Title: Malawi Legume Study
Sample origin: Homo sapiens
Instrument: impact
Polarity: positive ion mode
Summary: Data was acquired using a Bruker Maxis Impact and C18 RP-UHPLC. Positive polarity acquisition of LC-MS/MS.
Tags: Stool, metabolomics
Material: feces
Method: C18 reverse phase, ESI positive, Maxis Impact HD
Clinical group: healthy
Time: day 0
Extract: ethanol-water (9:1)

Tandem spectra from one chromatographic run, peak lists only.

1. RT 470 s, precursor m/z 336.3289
intense [above 25% of base peak]: [97.064; 319.169; 123.119; 205.201; 306.931; 95.083; 327.912; 119.085; 221.227; 206.057; 83.087; 308.903; 125.117; 214.867; 233.230; 137.133; 226.217; 334.302]

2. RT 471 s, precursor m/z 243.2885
intense [above 25% of base peak]: [243.285; 135.081; 107.057; 85.101; 107.967]

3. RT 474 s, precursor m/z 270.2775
intense [above 25% of base peak]: [95.086; 171.075; 186.039; 147.063; 230.137; 230.982]

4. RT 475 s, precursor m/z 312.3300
intense [above 25% of base peak]: [312.328]
moderate [5-25%]: [270.291; 149.055; 299.675; 283.282; 184.884]
faint [below 5%]: [253.144; 107.964; 310.316]

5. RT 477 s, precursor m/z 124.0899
intense [above 25% of base peak]: [124.088]
faint [below 5%]: [116.970; 83.024]

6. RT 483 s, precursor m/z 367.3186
intense [above 25% of base peak]: [367.314; 365.134]
moderate [5-25%]: [302.876; 182.051; 161.133; 322.272; 216.924; 307.151; 185.888; 189.019; 320.223; 354.279; 348.251; 151.076; 277.141; 340.170; 335.187]
faint [below 5%]: [302.849]

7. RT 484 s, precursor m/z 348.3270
intense [above 25% of base peak]: [348.327]
moderate [5-25%]: [110.062; 209.194; 303.217; 261.198; 267.275]
faint [below 5%]: [123.066; 308.903; 136.922; 319.906; 140.897; 184.893; 247.247; 310.985; 154.937; 303.196; 346.073; 256.268]

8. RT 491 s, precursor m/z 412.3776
intense [above 25% of base peak]: [412.376]
moderate [5-25%]: [296.336; 301.142; 147.081; 371.161; 178.915; 116.062; 107.958; 148.058; 188.078; 178.986; 203.053; 353.349; 361.062; 297.338; 409.430]
faint [below 5%]: [95.087; 288.282]

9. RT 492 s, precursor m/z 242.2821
intense [above 25% of base peak]: [242.283]
moderate [5-25%]: [97.101; 86.061; 161.070]

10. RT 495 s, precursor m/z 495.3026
intense [above 25% of base peak]: [495.308]
moderate [5-25%]: [184.086; 176.117; 243.111; 493.247; 412.111; 123.041; 371.159; 455.230; 80.948; 449.830; 226.950; 231.059; 280.822; 197.120; 162.908; 445.174; 185.892]

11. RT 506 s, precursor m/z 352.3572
intense [above 25% of base peak]: [352.357]
moderate [5-25%]: [284.813; 310.347; 216.920; 309.910; 97.077; 87.041; 80.948; 123.125]
faint [below 5%]: [244.735; 249.260; 184.076; 288.865; 190.904; 218.918; 90.971; 349.915]

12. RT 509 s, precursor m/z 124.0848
intense [above 25% of base peak]: [124.087]
faint [below 5%]: [115.963; 84.056; 83.058; 116.970]

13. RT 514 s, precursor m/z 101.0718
intense [above 25% of base peak]: [101.070]
moderate [5-25%]: [97.997]

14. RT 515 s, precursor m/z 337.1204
intense [above 25% of base peak]: [151.010; 170.152; 263.129; 314.078; 335.212; 201.060; 321.164; 222.899]

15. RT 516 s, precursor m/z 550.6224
intense [above 25% of base peak]: [298.343; 547.520; 548.499; 417.803; 384.751; 548.630; 129.083; 154.051; 366.916; 513.903]
moderate [5-25%]: [547.217; 211.040; 380.912; 175.133; 243.947; 530.858; 168.086; 322.254]

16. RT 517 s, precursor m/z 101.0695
intense [above 25% of base peak]: [101.069]
moderate [5-25%]: [97.005; 89.003; 98.006; 98.023; 94.942; 97.882; 97.941]

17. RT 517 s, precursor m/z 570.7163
intense [above 25% of base peak]: [570.720; 568.565]
moderate [5-25%]: [312.321; 186.128; 300.285; 401.046; 252.875; 248.155; 340.299; 174.072; 397.186; 271.280; 545.849; 563.283; 126.031; 151.012; 159.119; 285.819]

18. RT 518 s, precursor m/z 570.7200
intense [above 25% of base peak]: [570.716; 568.568]
moderate [5-25%]: [282.279; 283.278; 342.809; 486.870; 204.157; 530.964; 145.184; 215.153; 81.030; 186.126; 430.016; 271.157; 265.255; 132.975; 237.110; 401.997]

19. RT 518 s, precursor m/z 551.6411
intense [above 25% of base peak]: [551.635; 298.348]
moderate [5-25%]: [190.904; 402.746; 186.121; 549.456; 548.640; 517.473; 148.067; 299.320; 466.705]
faint [below 5%]: [390.323; 543.430; 190.837; 535.475; 372.106; 413.956; 423.204]

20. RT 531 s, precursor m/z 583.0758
intense [above 25% of base peak]: [282.274; 344.995; 107.969; 302.219; 82.939; 353.796; 247.812; 80.949; 380.737; 88.047; 190.907; 543.003; 580.568; 117.089; 535.836; 312.328; 580.906; 175.115]

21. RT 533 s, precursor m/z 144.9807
intense [above 25% of base peak]: [121.966; 144.983]
moderate [5-25%]: [131.962]
faint [below 5%]: [86.097; 123.965; 104.044; 118.982; 135.970; 135.991]

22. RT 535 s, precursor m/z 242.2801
intense [above 25% of base peak]: [127.079; 160.088; 130.971; 239.996]

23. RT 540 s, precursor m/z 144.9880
intense [above 25% of base peak]: [121.966]
moderate [5-25%]: [131.961; 123.965]
faint [below 5%]: [122.967]

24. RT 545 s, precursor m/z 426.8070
intense [above 25% of base peak]: [165.090; 90.975; 163.112]
moderate [5-25%]: [175.107; 131.085; 184.891; 135.082; 190.902; 176.078; 358.874; 228.913; 258.962; 356.335; 166.094; 346.772; 256.990; 320.306; 192.108]

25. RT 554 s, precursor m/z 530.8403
intense [above 25% of base peak]: [226.954]
moderate [5-25%]: [184.893; 158.968; 190.901; 530.839; 90.978; 80.939; 191.905; 484.868; 199.986; 237.728; 119.084; 233.796; 398.960; 509.459; 287.832; 311.131; 364.995]

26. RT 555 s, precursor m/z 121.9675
intense [above 25% of base peak]: [121.967]
moderate [5-25%]: [80.940]

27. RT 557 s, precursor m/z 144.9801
intense [above 25% of base peak]: [121.965; 144.982]
moderate [5-25%]: [131.961; 123.962]
faint [below 5%]: [122.965]

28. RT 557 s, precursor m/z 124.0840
intense [above 25% of base peak]: [124.087]
faint [below 5%]: [83.060; 84.054; 82.065]

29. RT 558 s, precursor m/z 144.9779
intense [above 25% of base peak]: [121.966]
moderate [5-25%]: [131.962; 123.965]
faint [below 5%]: [117.978; 121.942]

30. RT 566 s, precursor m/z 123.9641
intense [above 25% of base peak]: [123.965]
moderate [5-25%]: [82.066; 84.042; 121.963; 83.063; 107.060]

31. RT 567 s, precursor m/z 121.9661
intense [above 25% of base peak]: [121.966]
moderate [5-25%]: [106.056]

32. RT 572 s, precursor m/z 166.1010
intense [above 25% of base peak]: [124.083; 125.089; 125.073]
moderate [5-25%]: [120.078; 147.836; 148.088; 84.039]

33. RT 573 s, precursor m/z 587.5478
intense [above 25% of base peak]: [587.549; 216.924]
moderate [5-25%]: [584.385; 80.948; 226.954; 107.967; 421.900; 443.344; 473.935; 545.024; 218.919; 301.041; 405.979; 426.811; 299.216; 352.905; 361.039; 517.279]

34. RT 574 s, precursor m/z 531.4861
intense [above 25% of base peak]: [531.486; 226.948]
moderate [5-25%]: [529.300; 362.931; 529.474; 284.817]
faint [below 5%]: [90.974; 227.958; 158.967; 490.958; 446.978; 271.802; 462.193; 482.937; 131.089; 202.925; 326.874; 395.230]

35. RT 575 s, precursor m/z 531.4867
intense [above 25% of base peak]: [531.488]
moderate [5-25%]: [226.954; 90.975]
faint [below 5%]: [158.970; 528.266; 362.921; 529.184; 274.137; 431.971; 158.949; 185.885; 529.859; 529.432; 262.864; 334.159; 292.078; 529.332; 464.973]

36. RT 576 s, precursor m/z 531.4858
intense [above 25% of base peak]: [531.486; 226.952]
moderate [5-25%]: [362.927]
faint [below 5%]: [158.964; 90.979; 294.246; 295.930; 285.795; 137.001; 364.055; 202.896; 529.379; 184.890; 259.009; 265.138; 488.951; 495.883; 396.957]

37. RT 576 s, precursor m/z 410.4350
intense [above 25% of base peak]: [410.440]
moderate [5-25%]: [120.902; 218.928; 82.949; 90.977; 107.970; 243.937; 272.251; 172.984; 177.167; 343.202; 370.991; 216.909; 339.278; 205.189; 267.047; 324.653; 408.403]

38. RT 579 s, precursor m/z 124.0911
intense [above 25% of base peak]: [107.062; 83.057]

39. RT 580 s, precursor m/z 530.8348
intense [above 25% of base peak]: [226.951; 90.976]
moderate [5-25%]: [158.960; 362.930; 361.131; 352.803; 283.270; 488.970; 114.044; 486.816; 90.960; 184.897; 228.959; 258.944; 528.970]
faint [below 5%]: [302.822; 304.977; 397.955]

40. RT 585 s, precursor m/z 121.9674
intense [above 25% of base peak]: [121.964]
moderate [5-25%]: [122.072]
faint [below 5%]: [121.925]

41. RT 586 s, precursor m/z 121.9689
intense [above 25% of base peak]: [121.966]
moderate [5-25%]: [82.063; 94.063]

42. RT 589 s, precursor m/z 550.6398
intense [above 25% of base peak]: [298.347; 299.348; 216.923; 243.941; 548.674]
moderate [5-25%]: [417.242; 467.050; 313.007; 342.050; 527.317; 277.907; 133.970; 245.998; 301.130; 158.960; 547.543; 316.846; 506.916]

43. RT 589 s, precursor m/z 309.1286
intense [above 25% of base peak]: [309.133]
moderate [5-25%]: [307.189; 240.968; 252.884; 163.149; 164.945; 90.980; 180.068; 240.907; 255.184; 172.968; 242.988; 80.946; 270.271]
faint [below 5%]: [101.073; 241.037; 288.854; 184.981]

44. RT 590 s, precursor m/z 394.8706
intense [above 25% of base peak]: [226.953; 90.976; 158.963]
moderate [5-25%]: [83.084; 326.879; 227.116; 227.938; 329.181; 354.973; 133.097; 184.890; 373.189; 393.292; 175.141; 226.920; 327.150; 195.131; 215.178]

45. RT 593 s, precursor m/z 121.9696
intense [above 25% of base peak]: [82.066; 103.953]

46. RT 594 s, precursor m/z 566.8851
intense [above 25% of base peak]: [226.951; 362.929]
moderate [5-25%]: [310.311; 90.975; 158.965; 237.108; 157.107; 564.687; 354.975; 400.952; 564.633; 500.963; 135.008; 161.013; 226.905; 266.971; 309.318; 478.813]

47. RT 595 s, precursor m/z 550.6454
intense [above 25% of base peak]: [298.349; 299.353; 90.975; 216.926; 162.996; 272.260; 402.047; 507.845; 211.788; 548.509; 191.112; 257.016; 414.913; 411.772; 325.216; 235.134; 451.294; 519.436]

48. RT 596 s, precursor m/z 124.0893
intense [above 25% of base peak]: [124.087]
faint [below 5%]: [83.059]

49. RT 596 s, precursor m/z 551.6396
intense [above 25% of base peak]: [551.632; 298.349]
moderate [5-25%]: [167.074; 296.338; 313.027; 351.014; 520.855; 158.971; 345.238]
faint [below 5%]: [195.100; 298.307; 481.221; 117.959; 413.221; 200.955; 380.187; 320.877; 454.383]

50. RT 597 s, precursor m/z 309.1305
intense [above 25% of base peak]: [309.129]
moderate [5-25%]: [90.977; 195.097; 172.975; 173.093; 242.964; 307.155; 307.217]
faint [below 5%]: [262.991; 281.993]

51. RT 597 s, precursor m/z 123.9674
intense [above 25% of base peak]: [123.964]
moderate [5-25%]: [83.059; 82.066]

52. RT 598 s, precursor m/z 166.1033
intense [above 25% of base peak]: [166.100; 124.088]
moderate [5-25%]: [97.078; 125.085; 148.089]
faint [below 5%]: [147.091]

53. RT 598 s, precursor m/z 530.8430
intense [above 25% of base peak]: [226.952; 158.963]
moderate [5-25%]: [90.976; 362.927; 190.968; 528.389; 201.006; 191.109; 227.940; 294.940; 160.974; 238.111; 328.910; 529.263]
faint [below 5%]: [259.013; 299.856; 320.981; 329.029]

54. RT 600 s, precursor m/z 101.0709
intense [above 25% of base peak]: [101.071]
moderate [5-25%]: [100.109]
faint [below 5%]: [101.109]

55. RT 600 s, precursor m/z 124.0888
intense [above 25% of base peak]: [124.087]
faint [below 5%]: [83.060]

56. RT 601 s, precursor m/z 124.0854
intense [above 25% of base peak]: [124.087]
faint [below 5%]: [107.059]

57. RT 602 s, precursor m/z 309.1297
intense [above 25% of base peak]: [309.131]
moderate [5-25%]: [266.141; 307.157; 247.935; 143.085; 293.044; 213.985; 282.074]
faint [below 5%]: [139.150; 240.898; 240.931; 220.092]

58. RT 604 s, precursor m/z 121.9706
intense [above 25% of base peak]: [95.048]

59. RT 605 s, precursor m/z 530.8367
intense [above 25% of base peak]: [226.952; 158.963; 90.976]
moderate [5-25%]: [120.988; 227.955; 277.920; 329.188; 365.831; 260.004; 256.954; 140.973; 176.068; 263.956; 92.980; 475.015; 397.875; 418.007; 466.913]

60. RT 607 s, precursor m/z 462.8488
intense [above 25% of base peak]: [226.950; 90.976; 158.964]
moderate [5-25%]: [159.966; 326.882; 134.989; 227.951; 258.899]
faint [below 5%]: [228.942; 329.162; 460.988; 152.965; 189.048; 289.125; 397.896; 460.249; 251.140; 120.987]
